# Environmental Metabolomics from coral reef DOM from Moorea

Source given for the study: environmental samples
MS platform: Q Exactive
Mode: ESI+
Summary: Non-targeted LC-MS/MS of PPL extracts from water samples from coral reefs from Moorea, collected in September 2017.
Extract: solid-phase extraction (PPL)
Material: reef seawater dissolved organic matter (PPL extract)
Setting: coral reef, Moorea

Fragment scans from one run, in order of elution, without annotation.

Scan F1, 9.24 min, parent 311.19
# very strong [>60%]
209.1176	237.1125
# medium [5-25%]
153.0550	191.1071	255.1230	293.1755
# weak [<5%]
111.0442

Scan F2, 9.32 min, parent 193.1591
# very strong [>60%]
175.1484	193.1589
# strong [25-60%]
81.0702	95.0857	109.1014	119.0857	133.1013
# medium [5-25%]
79.0545	83.0858	85.0650	91.0544	93.0700	97.0649	105.0701	107.0857	111.0806	121.1013	123.0806	135.1170	137.0963	147.1170	149.1328

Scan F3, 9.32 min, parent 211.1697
# very strong [>60%]
95.0857	175.1485
# strong [25-60%]
81.0702	83.0858	109.1014	119.0857	133.1014
# medium [5-25%]
79.0545	91.0544	93.0701	97.0650	97.1013	105.0701	107.0857	111.0806	135.1170	137.0963	147.1171	149.1328	151.1484	193.1590	211.1696

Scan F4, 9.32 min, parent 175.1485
# very strong [>60%]
175.1485
# strong [25-60%]
119.0858	133.1014
# medium [5-25%]
79.0546	81.0702	91.0544	93.0701	95.0857	105.0701	107.0858	147.1171
# weak [<5%]
88.0218	109.1015	121.1013	130.0323	131.0858	173.1332

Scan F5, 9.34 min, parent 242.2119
# very strong [>60%]
242.2120
# strong [25-60%]
95.0857	210.1857
# medium [5-25%]
81.0702	83.0858	93.0701	107.0858	109.1014	119.0858	133.1014	147.1171	175.1485	225.1855
# weak [<5%]
79.0546	91.0544	97.0650	97.1014	105.0701	111.0807	149.1328	192.1747	193.1590

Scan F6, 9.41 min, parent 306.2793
# very strong [>60%]
306.2797
# medium [5-25%]
85.1015	135.0806	180.1387	261.2216
# weak [<5%]
95.0858	127.1486	163.1120	171.1171	177.1277	229.1592	265.1623	271.1701	289.1791

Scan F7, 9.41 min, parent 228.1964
# very strong [>60%]
95.0857	109.1014	175.1485
# strong [25-60%]
81.0702	83.0858	97.1014	193.1591
# medium [5-25%]
85.0651	93.0701	97.0650	105.0700	107.0857	111.0806	119.0857	123.1170	133.1014	137.0963	147.1171	149.1329	151.1485	211.1697	228.1963

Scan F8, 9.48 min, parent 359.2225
# very strong [>60%]
81.0702	105.0701	109.1014	119.0858	145.1014	243.1384	299.2001	359.2212
# strong [25-60%]
91.0542	93.0701	95.0857	107.0859	121.1015	131.0858	133.1014	143.0861	157.1016	171.1169	177.0917	197.1330	231.1384	257.1543

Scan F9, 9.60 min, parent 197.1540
# very strong [>60%]
197.1539
# medium [5-25%]
81.0702	95.0857	109.0650	109.1014	123.0807	127.0756	151.1483
# weak [<5%]
83.0494	83.0859	85.0649	97.1015	107.0856	119.0856	123.1169	133.1013	135.1170	137.0602	137.0962	141.0912	155.0855	179.1072

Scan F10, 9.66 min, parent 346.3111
# very strong [>60%]
346.3106
# strong [25-60%]
233.1904
# medium [5-25%]
114.1280	135.0807
# weak [<5%]
83.0859	100.1123	135.1172	163.1121	234.1858	247.2062	328.3001

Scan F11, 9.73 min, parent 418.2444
# very strong [>60%]
201.1124	401.2179
# strong [25-60%]
111.0442
# medium [5-25%]
101.0599	129.0548	183.1019	255.1593	273.1699
# weak [<5%]
83.0494	147.0654

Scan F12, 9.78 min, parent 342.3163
# very strong [>60%]
342.3161
# weak [<5%]
93.0703	95.0856	186.2218	301.1599	324.2697

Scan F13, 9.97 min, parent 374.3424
# very strong [>60%]
374.3418
# medium [5-25%]
85.1013	114.1278
# weak [<5%]
83.0857	126.1278	127.1482	135.0805	166.1228	191.1431	248.2009	261.2214	292.2634

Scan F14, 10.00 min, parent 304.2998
# very strong [>60%]
304.2997
# strong [25-60%]
91.0543
# medium [5-25%]
212.2376

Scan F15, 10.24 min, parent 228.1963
# very strong [>60%]
95.0857	109.1014	175.1484
# strong [25-60%]
81.0702	83.0858	97.1013	193.1590
# medium [5-25%]
93.0701	97.0649	105.0700	107.0857	111.0806	119.0857	123.1169	133.1013	135.1169	137.0963	147.1170	149.1328	151.1484	211.1695	228.1962

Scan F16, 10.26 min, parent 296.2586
# very strong [>60%]
141.1276
# strong [25-60%]
81.0702	95.0857	121.1014	123.1170	183.1383	279.2319
# medium [5-25%]
79.0545	83.0858	93.0700	97.1013	107.0857	109.1014	123.0807	135.1170	139.1120	156.1386	169.1590	243.2111	251.2374	261.2216	278.2480

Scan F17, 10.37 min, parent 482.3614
# very strong [>60%]
104.1071
# medium [5-25%]
86.0967	125.0000	184.0737	482.3611

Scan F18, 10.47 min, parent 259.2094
# very strong [>60%]
259.2093
# medium [5-25%]
77.0059	83.0858	97.1014
# weak [<5%]
81.0702	85.1014	87.0265	91.0214	95.0857	101.0421	105.0370	109.1014	111.0442	111.1170	115.0577	119.0527	129.0548	129.0735	133.0684	147.0839	161.0998	175.1154

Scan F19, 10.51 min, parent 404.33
# very strong [>60%]
404.3322
# medium [5-25%]
129.0184	185.0812
# weak [<5%]
157.0135	259.1543

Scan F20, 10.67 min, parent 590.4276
# very strong [>60%]
89.0599	133.0862
# strong [25-60%]
121.0650	291.2321
# medium [5-25%]
85.1015	87.0443	131.0706	135.0807	147.0807	149.0965	165.0914	177.1127	209.1176	247.2061	335.2585	447.2583	447.3464	573.4006
# weak [<5%]
109.1015	191.1071	270.3158	317.2477

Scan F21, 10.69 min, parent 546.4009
# very strong [>60%]
89.0599	133.0862
# strong [25-60%]
121.0650	165.0914	247.2061	291.2320
# medium [5-25%]
85.1015	87.0443	93.0701	135.0805	147.0807	149.0964	163.1122	177.1127	209.1174	335.2583	403.2334	418.2937	529.3746
# weak [<5%]
447.3456

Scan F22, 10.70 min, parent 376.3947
# very strong [>60%]
376.3944
# weak [<5%]
81.0702	83.0858	95.0857	97.1014	107.0857	109.1014	123.1171	135.1170	137.1327

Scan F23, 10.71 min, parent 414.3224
# very strong [>60%]
121.0650	271.1544
# strong [25-60%]
89.0599	133.0862	165.0914
# medium [5-25%]
85.1014	93.0701	147.0807	177.1126	183.1019	209.1176	247.2060	291.2320	397.2961	414.3167

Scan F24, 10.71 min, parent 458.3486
# very strong [>60%]
89.0599	121.0650	133.0862	315.1808
# strong [25-60%]
165.0914	441.3222
# medium [5-25%]
85.1015	93.0701	135.0806	147.0807	149.0965	177.1129	209.1176	227.1278	247.2060	291.2323
# weak [<5%]
87.0443	271.1538	447.3484

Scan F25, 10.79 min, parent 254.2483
# very strong [>60%]
254.2482
# strong [25-60%]
81.0702	83.0858	97.1014	135.1171	219.2113	237.2218
# medium [5-25%]
93.0700	95.0857	97.0650	100.0759	107.0857	109.1014	111.0807	111.1171	114.0915	121.1014	123.1171	125.0963	128.1072	149.1329	163.1485

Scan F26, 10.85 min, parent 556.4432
# very strong [>60%]
89.0599
# strong [25-60%]
133.0862
# medium [5-25%]
85.1014	87.0442	97.1014	117.0913	177.1125	257.2476	301.2743	371.2285	539.4160

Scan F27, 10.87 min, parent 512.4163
# very strong [>60%]
89.0599
# strong [25-60%]
133.0862
# medium [5-25%]
85.1014	117.0912	177.1125	257.2478	327.2017	495.3900
# weak [<5%]
87.0443	97.1013	301.2742	512.4120

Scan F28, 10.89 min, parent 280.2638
# very strong [>60%]
81.0702	95.0857	109.1014	245.2267	263.2372	280.2636
# strong [25-60%]
83.0858	97.1014	121.1014	123.1170	133.1014	135.1170	147.1171	149.1328
# medium [5-25%]
93.0701	100.0758	107.0857	114.0916	119.0857	161.1328	163.1485	175.1485

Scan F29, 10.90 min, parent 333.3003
# very strong [>60%]
89.0599
# strong [25-60%]
85.1014	151.0968
# medium [5-25%]
107.0705	133.0862	283.2422
# weak [<5%]
95.0856	107.0856	147.1170	187.1486

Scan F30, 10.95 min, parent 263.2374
# very strong [>60%]
81.0702	95.0858	263.2372
# strong [25-60%]
109.1015	123.1170	245.2270
# medium [5-25%]
79.0545	83.0859	91.0545	93.0701	107.0858	119.0857	121.1015	133.1015	135.1171	137.1328	147.1170	149.1326	151.1485	161.1328	163.1485	175.1488

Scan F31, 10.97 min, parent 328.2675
# very strong [>60%]
81.0702	95.0857	245.2270	263.2374	287.2407	328.2634
# strong [25-60%]
83.0858	97.1014	109.1015	123.1169	133.1013	280.2639
# medium [5-25%]
107.0860	119.0857	121.1014	135.1172	137.1329	147.1172	149.1326	161.1329	163.1484	311.2409

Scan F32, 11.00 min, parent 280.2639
# very strong [>60%]
81.0702	95.0857	109.1014	245.2268	263.2373	280.2633
# strong [25-60%]
83.0858	97.1014	121.1014	123.1171	133.1014
# medium [5-25%]
93.0701	107.0857	114.0916	119.0858	135.1170	137.1328	147.1172	149.1328	161.1328	163.1485	175.1484

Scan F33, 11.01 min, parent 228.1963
# very strong [>60%]
95.0857	175.1485
# strong [25-60%]
81.0702	83.0857	97.1013	109.1014	163.9651	193.1590
# medium [5-25%]
93.0700	107.0857	111.0809	116.9519	117.9597	118.9675	119.0858	133.1015	134.9629	137.0964	147.1172	151.1488	211.1699	228.1964

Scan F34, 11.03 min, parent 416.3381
# very strong [>60%]
93.0701	133.1015	151.1121
# strong [25-60%]
111.1171
# medium [5-25%]
129.1275	199.1696	416.3406
# weak [<5%]
91.0544	105.0701	107.0858

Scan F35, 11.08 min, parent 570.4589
# very strong [>60%]
89.0599	133.0862
# strong [25-60%]
227.2012
# medium [5-25%]
85.1013	87.0443	117.0911	177.1127	237.0800	271.2625	371.2297	553.4305
# weak [<5%]
83.0858	97.1015	111.1169	283.1748	299.0622	315.2903	447.3478

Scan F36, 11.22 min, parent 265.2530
# very strong [>60%]
265.2531
# strong [25-60%]
81.0703	95.0858	97.1015	135.1173	247.2430
# medium [5-25%]
83.0858	93.0701	103.8778	107.0859	109.1015	111.1173	121.1015	123.1172	149.1335	197.9373

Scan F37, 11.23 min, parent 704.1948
# very strong [>60%]
223.0643	299.0620	355.0708
# strong [25-60%]
91.0576	225.0434	285.0099	359.0296	429.0889
# medium [5-25%]
167.0558	227.0227	268.9783	281.0510	283.0312	297.0822	371.1019	373.0818
# weak [<5%]
303.0197	447.3475

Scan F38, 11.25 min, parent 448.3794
# very strong [>60%]
85.0651	93.0701	133.1014	149.0965	166.1231
# strong [25-60%]
107.0860	148.1127	151.1118	167.1076	186.1499
# medium [5-25%]
81.0702	105.0702	108.0809	109.1017	111.0811	121.1010	123.1170	131.0862	168.1391	169.1226	282.2803	430.3686

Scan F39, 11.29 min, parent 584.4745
# very strong [>60%]
89.0599
# strong [25-60%]
133.0862
# medium [5-25%]
85.1014	117.0912	177.1125	567.4484
# weak [<5%]
87.0443	97.1014	285.2790	371.2280

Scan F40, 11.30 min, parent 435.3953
# very strong [>60%]
154.1230	171.1495
# medium [5-25%]
109.1014	435.3888

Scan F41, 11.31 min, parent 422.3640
# very strong [>60%]
140.1072	158.1179
# strong [25-60%]
95.0857
# medium [5-25%]
81.0702	97.1013	123.0807
# weak [<5%]
122.0965

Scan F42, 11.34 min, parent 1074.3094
# very strong [>60%]
91.0575	285.0098	299.0619	355.0706	359.0296
# strong [25-60%]
167.0556	225.0430	300.0621	356.0714	357.0691	360.0296	361.0279
# medium [5-25%]
149.0452	239.0964	268.9776	286.0100	287.0080	301.0599	371.1021	429.0893	430.0887	431.0885

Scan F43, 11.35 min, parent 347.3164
# very strong [>60%]
89.0599
# strong [25-60%]
151.0967
# medium [5-25%]
85.1014	107.0706	133.0861	297.2573

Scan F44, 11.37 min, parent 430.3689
# very strong [>60%]
93.0701	133.1014
# strong [25-60%]
151.1121	168.1387	430.3659
# medium [5-25%]
81.0702	91.0544	95.0858	105.0701	107.0857	109.1016	110.0967	150.1281	263.2375
# weak [<5%]
98.0966	121.1014

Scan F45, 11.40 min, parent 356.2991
# very strong [>60%]
81.0702	95.0857	109.1015	273.2578	291.2683	308.2949
# strong [25-60%]
83.0860	97.1015	121.1016	123.1171	133.1014	135.1170	147.1174	161.1330	339.2730	356.2954
# medium [5-25%]
107.0859	114.0916	119.0859	149.1329	315.2717	328.2260

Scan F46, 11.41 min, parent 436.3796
# very strong [>60%]
154.1230	172.1336
# medium [5-25%]
109.1014
# weak [<5%]
137.0964	418.3689

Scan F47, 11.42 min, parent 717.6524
# very strong [>60%]
172.1336
# strong [25-60%]
140.1072
# medium [5-25%]
95.0857	436.3799
# weak [<5%]
97.1016

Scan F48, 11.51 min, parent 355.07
# very strong [>60%]
91.0575	285.0098	355.0710
# medium [5-25%]
114.0732	268.9785	303.0200
# weak [<5%]
75.0264

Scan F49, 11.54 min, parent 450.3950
# very strong [>60%]
93.0701	133.1014	151.1121	168.1387
# strong [25-60%]
186.1493
# medium [5-25%]
81.0703	91.0545	105.0701	107.0858	109.1017	112.0762	123.1168	169.1227	282.2794	432.3867
# weak [<5%]
111.0810

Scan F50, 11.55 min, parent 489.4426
# very strong [>60%]
210.1857
# medium [5-25%]
227.2123	472.4153	489.4373

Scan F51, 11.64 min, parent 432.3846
# very strong [>60%]
93.0700	133.1015	168.1386
# strong [25-60%]
151.1120	282.2793
# medium [5-25%]
81.0700	83.0858	91.0544	95.0856	97.1013	105.0700	107.0856	109.1013	110.0965	119.0857	121.1010	136.1125	149.1328	150.1280	170.1549	247.2425	265.2532

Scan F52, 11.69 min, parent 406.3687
# very strong [>60%]
93.0701	133.1014	151.1120	256.2639
# strong [25-60%]
168.1386
# medium [5-25%]
91.0544	105.0699	110.0966	150.1282
# weak [<5%]
81.0702	142.1232

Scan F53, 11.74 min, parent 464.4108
# very strong [>60%]
93.0701	133.1014	182.1544	200.1649
# strong [25-60%]
151.1121
# medium [5-25%]
81.0703	91.0544	105.0702	107.0858	109.1015	125.0963	154.1229	155.1266	168.1389	171.1495	282.2797	446.3986
# weak [<5%]
172.1532

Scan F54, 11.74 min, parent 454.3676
# very strong [>60%]
454.3651
# strong [25-60%]
372.1668
# medium [5-25%]
371.1624

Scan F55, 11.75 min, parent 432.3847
# very strong [>60%]
93.0701	133.1014	151.1120
# strong [25-60%]
168.1386
# medium [5-25%]
81.0702	91.0544	105.0701	109.1014	110.0966	150.1281	282.2793	432.3840
# weak [<5%]
98.0966	107.0858	247.2424	265.2528

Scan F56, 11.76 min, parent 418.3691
# very strong [>60%]
154.1230
# strong [25-60%]
93.0702	119.0857	136.1124	137.0964
# medium [5-25%]
81.0702	83.0858	91.0544	95.0857	97.1013	109.1012	110.0965	111.0803	124.1125	139.1119	187.1485	282.2800	400.3571
# weak [<5%]
79.0546	107.0858	247.2429	377.2880

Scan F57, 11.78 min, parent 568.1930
# very strong [>60%]
237.0797	299.0619
# strong [25-60%]
91.0576	223.0640	285.0099	355.0706
# medium [5-25%]
149.0452	167.0558	225.0434	239.0954	281.0513	283.0319	297.0829	344.9771	359.0287	371.1022	373.0820	415.0369
# weak [<5%]
268.9801

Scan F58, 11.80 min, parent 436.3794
# very strong [>60%]
172.1336
# strong [25-60%]
95.0857	140.1073
# medium [5-25%]
97.1014	123.0807
# weak [<5%]
112.1123

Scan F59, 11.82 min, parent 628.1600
# very strong [>60%]
91.0576	167.0558	299.0619	359.0294	371.0654
# strong [25-60%]
149.0451	223.0643	225.0435	285.0100	355.0708	418.9958	475.0049
# medium [5-25%]
227.0229	239.0593	239.0951	241.0381	281.0507	283.0306	297.0471	313.0776	493.0158	563.0759

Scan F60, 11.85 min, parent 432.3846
# very strong [>60%]
93.0701	133.1014	168.1386
# strong [25-60%]
151.1120
# medium [5-25%]
81.0702	91.0544	105.0701	107.0859	109.1015	110.0966	121.1014	125.0965	150.1282	282.2793
# weak [<5%]
95.0858	98.0965	135.1169	138.1279	153.1276

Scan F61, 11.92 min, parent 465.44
# very strong [>60%]
210.1857
# medium [5-25%]
87.0444	163.0974	227.2122

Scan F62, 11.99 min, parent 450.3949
# very strong [>60%]
154.1230	186.1492
# medium [5-25%]
109.1014
# weak [<5%]
137.0963

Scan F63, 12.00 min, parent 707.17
# very strong [>60%]
707.1713
# strong [25-60%]
91.0574
# medium [5-25%]
137.0249	181.1507	287.0089	296.8289	301.0577	358.0683	408.7498	514.7597
